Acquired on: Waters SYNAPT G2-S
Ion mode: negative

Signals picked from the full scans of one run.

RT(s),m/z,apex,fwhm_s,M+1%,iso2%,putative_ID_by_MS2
455,227.128,3.1e4,12,-,-,
455,512.265,2.0e4,20,36,14,
455,491.283,6.9e3,16,-,-,
455,421.224,3.3e3,20,23,-,
455,183.138,2.8e3,20,-,-,
459,369.172,1.1e4,16,20,-,
459,361.221,8.6e3,16,-,-,
459,381.226,3.1e3,16,19,-,
459,277.142,2.4e3,23,-,-,
459,373.184,2.0e3,16,-,-,
467,223.133,1.7e4,28,-,-,
475,397.221,8.8e3,28,26,-,
475,289.120,1.6e3,48,-,-,
479,325.183,2.4e4,31,20,7,C18H29O3S-
479,293.178,7.0e3,20,15,-,
487,288.619,5.7e3,53,-,-,
490,447.238,8.0e3,15,-,-,
495,455.246,3.7e3,13,-,-,
503,517.240,8.8e3,21,-,-,
503,315.254,2.4e3,16,-,-,
511,573.178,2.8e3,20,-,-,
518,233.154,5.5e3,15,-,-,
523,265.147,2.5e3,89,18,-,
554,299.258,1.1e4,13,21,-,
559,311.201,6.3e4,25,-,-,C21H27O2-
559,411.125,3.2e3,28,-,-,
567,194.905,1.6e3,140,-,-,
574,116.929,1.7e4,157,-,-,
574,339.199,1.1e4,53,23,4,
574,102.957,1.7e3,256,-,-,
579,327.126,1.9e4,28,-,-,
579,117.929,2.0e3,168,-,-,
587,274.885,1.7e3,61,19,-,
599,238.836,1.9e3,56,-,-,
603,100.934,6.0e3,188,-,-,
603,200.858,2.2e3,87,-,-,
611,355.157,7.2e4,16,-,-,
619,265.147,1.3e4,31,15,7,
627,144.923,3.6e3,124,-,-,
635,297.152,2.8e3,61,20,-,
647,383.188,2.0e4,16,-,-,
747,321.173,2.8e3,33,20,8,
791,309.173,2.7e3,28,14,-,
795,311.167,1.6e4,32,19,4,C17H27O3S-
795,568.828,3.0e3,20,-,-,
795,804.736,1.8e3,17,-,-,
795,652.788,1.8e3,20,-,-,
798,248.960,3.4e4,28,-,-,
798,112.986,2.9e4,20,-,-,
798,264.933,4.9e3,17,-,-,
798,484.868,4.8e3,17,-,-,
798,704.802,3.9e3,17,-,-,
798,636.815,3.5e3,17,10,-,
798,788.762,3.3e3,17,-,-,
798,416.880,3.0e3,20,7,-,
798,720.775,2.6e3,17,17,29,
798,348.894,2.3e3,33,-,-,
798,306.918,2.2e3,20,-,-,
798,500.842,1.9e3,20,-,-,
807,190.928,5.4e3,12,-,-,
807,344.864,1.7e3,12,-,-,
811,288.619,3.5e3,16,-,-,
815,116.928,2.7e4,13,-,-,
815,224.061,4.8e3,20,34,-,
815,117.929,3.2e3,13,-,-,
815,125.873,2.7e3,12,-,-,
823,145.931,1.7e4,33,-,-,
823,235.926,8.5e3,36,11,4,
823,352.853,8.0e3,28,10,-,
823,101.941,6.5e3,33,-,-,
823,262.858,2.6e3,23,-,-,
823,207.931,1.6e3,33,-,-,
823,307.856,1.6e3,28,22,-,
826,420.840,3.9e3,39,13,-,
826,195.913,3.8e3,33,-,-,
826,151.923,3.4e3,39,-,-,
831,356.830,2.7e3,28,12,-,
